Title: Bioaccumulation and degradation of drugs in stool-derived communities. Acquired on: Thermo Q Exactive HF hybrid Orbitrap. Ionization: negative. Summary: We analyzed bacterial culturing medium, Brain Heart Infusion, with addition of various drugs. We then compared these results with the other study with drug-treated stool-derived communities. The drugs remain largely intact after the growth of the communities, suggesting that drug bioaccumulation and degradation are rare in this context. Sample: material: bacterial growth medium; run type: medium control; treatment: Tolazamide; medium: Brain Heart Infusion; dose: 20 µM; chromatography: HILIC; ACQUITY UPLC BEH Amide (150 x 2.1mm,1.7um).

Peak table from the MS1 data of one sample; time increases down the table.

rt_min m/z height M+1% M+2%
0.72 61.987 2.0e7 - -
0.72 158.082 1.7e7 7 -
0.72 130.050 4.8e6 4 -
0.73 89.024 2.9e7 3 1
0.73 112.985 1.6e7 - -
0.73 206.082 4.5e6 12 -
0.73 193.090 2.6e6 9 5
0.73 101.023 2.0e6 - -
0.73 126.001 1.5e6 - -
0.73 61.987 1.5e7 - -
0.74 217.052 1.9e6 10 -
0.75 184.061 1.6e6 9 -
0.75 172.061 1.6e6 - -
0.76 129.055 1.2e7 6 -
0.76 165.040 5.1e6 6 -
0.76 161.081 3.2e6 8 -
0.76 101.024 2.9e6 6 -
0.76 126.001 2.2e6 - -
0.76 202.108 2.8e6 10 -
0.76 247.063 2.3e6 9 -
0.77 227.013 3.5e6 8 -
0.77 163.039 1.8e6 12 -
0.78 131.034 1.5e7 5 -
0.78 111.019 7.8e6 - -
0.78 267.099 1.5e6 13 -
0.79 174.077 1.6e6 - -
0.80 192.066 1.1e7 10 -
0.80 230.013 5.6e6 8 5
0.80 312.193 2.4e6 18 -
0.80 178.050 3.8e6 11 -
0.80 182.076 2.7e6 - -
0.80 82.953 2.1e6 - -
0.80 196.061 1.6e6 13 -
0.81 183.082 1.2e8 10 -
0.81 367.172 7.2e6 19 3
0.81 61.987 2.9e6 - -
0.81 139.092 2.9e6 7 -
0.81 236.093 2.2e6 13 -
0.82 188.092 1.8e6 12 9
0.83 111.019 7.7e7 5 1
0.83 147.066 2.5e7 6 1
0.83 291.099 1.8e7 15 1
0.83 169.991 5.3e6 8 4
0.83 126.001 3.8e6 6 5
0.84 144.066 9.8e6 6 -
0.84 164.986 2.6e6 - -
0.84 190.054 1.1e7 8 4
0.86 342.088 7.6e6 14 5
0.87 226.120 8.8e6 11 -
0.89 287.089 3.0e6 15 -
0.91 241.119 6.8e7 11 1
0.91 483.247 4.7e6 26 7
0.91 281.124 4.0e6 13 -
0.91 136.991 2.9e6 - -
0.91 115.039 2.5e6 5 -
0.92 209.012 7.1e6 - -
0.92 240.135 3.9e6 16 -
0.92 191.073 3.6e6 8 -
0.92 91.003 3.2e6 - -
0.92 244.083 2.9e6 18 -
0.93 206.997 3.1e7 7 5
0.93 198.077 1.7e6 - -
0.94 112.985 1.6e7 - -
0.94 144.030 6.3e6 - -
0.94 100.040 2.9e6 - -
0.94 68.995 2.1e6 - -
0.94 190.060 1.8e6 18 -
0.94 82.953 1.7e6 - -
0.94 331.151 1.5e6 16 -
0.94 325.151 1.8e6 19 -
0.95 89.023 3.6e8 4 1
0.96 147.066 3.7e7 6 1
0.96 218.103 3.5e7 10 1
0.96 189.057 2.9e7 - -
0.96 188.061 7.7e6 6 -
0.96 187.041 5.5e6 8 -
0.96 243.968 5.2e6 9 -
0.96 89.024 3.6e8 4 1
0.96 437.214 2.0e6 19 -
0.98 336.130 3.5e6 14 -
0.98 118.022 2.3e7 - -
0.98 99.008 1.0e7 6 -
0.99 116.035 3.9e6 16 -
0.99 354.204 1.6e6 - -
1.00 89.023 1.7e8 4 -
1.01 117.018 6.6e8 4 1
1.01 73.029 2.0e7 4 -
1.01 257.028 3.1e6 13 -
1.01 291.120 2.7e6 13 -
1.02 99.008 1.3e7 - -
1.02 130.087 8.4e6 6 -
1.02 173.093 5.2e6 8 -
1.02 288.965 2.4e6 - -
1.02 176.038 2.2e6 - -
1.03 117.018 5.6e8 - -
1.03 89.023 1.1e8 - -
1.03 216.944 1.6e6 - -
1.05 275.104 3.4e6 18 -
1.06 122.024 6.1e6 8 -
1.08 328.188 2.8e6 19 -
1.09 225.088 7.2e7 11 1
1.09 112.985 1.2e7 - -
1.09 451.184 3.8e6 24 -
1.09 133.050 2.2e6 - -
1.09 238.021 1.9e6 - -
1.09 244.076 1.7e6 9 -
1.09 259.076 1.2e7 10 4
1.09 91.003 3.8e6 - -
1.09 485.171 2.0e6 27 -
1.11 453.200 2.4e6 24 -
1.12 118.022 3.8e6 - -
1.13 227.104 3.2e7 10 1
1.16 212.056 2.1e6 9 -
1.16 188.056 1.8e6 - -
1.18 103.003 1.5e6 - -
1.19 112.985 8.6e6 - -
1.21 291.099 2.5e6 - -
1.23 89.024 1.6e7 - -
1.24 274.120 3.9e6 17 -
1.26 130.050 1.3e7 - -
1.27 164.071 2.9e6 10 -
1.27 207.077 2.7e6 10 -
1.27 145.061 2.3e6 6 -
1.28 88.040 2.4e6 - -
1.28 102.055 1.6e6 6 -
1.30 130.050 2.5e7 - -
1.30 112.985 1.0e7 - -
1.30 204.087 2.2e6 10 -
1.31 80.916 3.4e6 - -
1.32 88.040 3.5e6 4 -
1.32 340.188 2.3e6 20 -
1.32 422.112 1.7e6 - -
1.32 420.114 1.7e6 - -
1.32 222.077 1.7e6 12 -
1.33 80.916 3.6e6 - -
1.34 116.071 2.4e6 - -
1.35 78.918 2.9e6 - -
1.35 253.093 1.6e6 12 -
1.35 156.066 8.5e6 - -
1.36 295.094 2.7e6 18 -
1.38 249.088 2.7e6 - -
1.38 258.098 2.3e6 12 -
1.39 112.985 1.1e7 - -
1.39 116.071 4.3e6 6 -
1.39 117.019 3.4e6 - -
1.39 159.077 2.2e6 6 -
1.40 225.088 3.1e7 11 1
1.40 188.092 2.2e6 9 -
1.40 133.050 6.3e7 - -
1.40 261.088 6.5e6 14 1
1.41 156.066 2.3e7 - -
1.42 117.019 2.5e6 - -
1.42 134.053 3.7e6 3 -
1.44 156.066 2.8e7 7 -
1.44 210.088 7.4e6 - -
1.44 256.094 1.9e6 11 -
1.45 161.045 2.7e6 6 -
1.49 112.985 1.2e7 - -
1.49 197.056 2.5e6 10 -
1.49 184.061 1.9e6 11 -
1.51 212.056 4.1e6 - -
1.52 168.033 2.3e6 - -
1.53 228.055 2.8e6 - -
1.54 87.008 5.4e6 - -
1.55 112.985 1.5e7 - -
1.57 228.033 1.7e6 - -
1.59 87.008 5.9e6 - -
1.60 134.046 6.9e7 5 -
1.60 119.034 4.0e7 0 1
1.61 194.996 6.4e6 6 6
1.61 326.172 4.3e6 18 -
1.61 120.037 1.8e6 - -
1.61 151.006 1.6e6 - -
1.62 361.162 2.8e6 17 -
1.62 568.299 2.0e6 31 7
1.63 248.040 4.4e6 9 -
1.63 375.177 2.0e6 - -
1.64 134.046 1.0e8 5 -
1.64 241.119 7.5e7 12 1
1.64 304.115 1.8e6 12 -
1.65 483.246 1.6e7 25 4
1.65 355.112 4.5e6 16 -
1.65 135.043 2.0e6 - -
1.65 216.051 1.9e6 - -
1.67 363.105 5.3e6 16 -
1.67 91.003 3.8e6 - -
1.67 245.060 3.4e6 8 4
1.67 184.072 2.2e6 9 -
1.67 485.189 1.9e7 23 4
1.67 331.078 3.0e6 - -
1.68 89.024 2.4e6 - -
1.68 111.019 1.8e6 - -
1.69 489.130 2.0e6 18 -
1.70 243.062 8.9e7 10 1
1.70 289.068 6.4e7 11 2
1.70 357.055 1.6e7 11 2
1.70 279.039 8.5e6 11 33
1.70 377.120 6.4e6 19 3
1.70 306.058 5.9e6 9 -
1.70 162.067 3.6e6 12 -
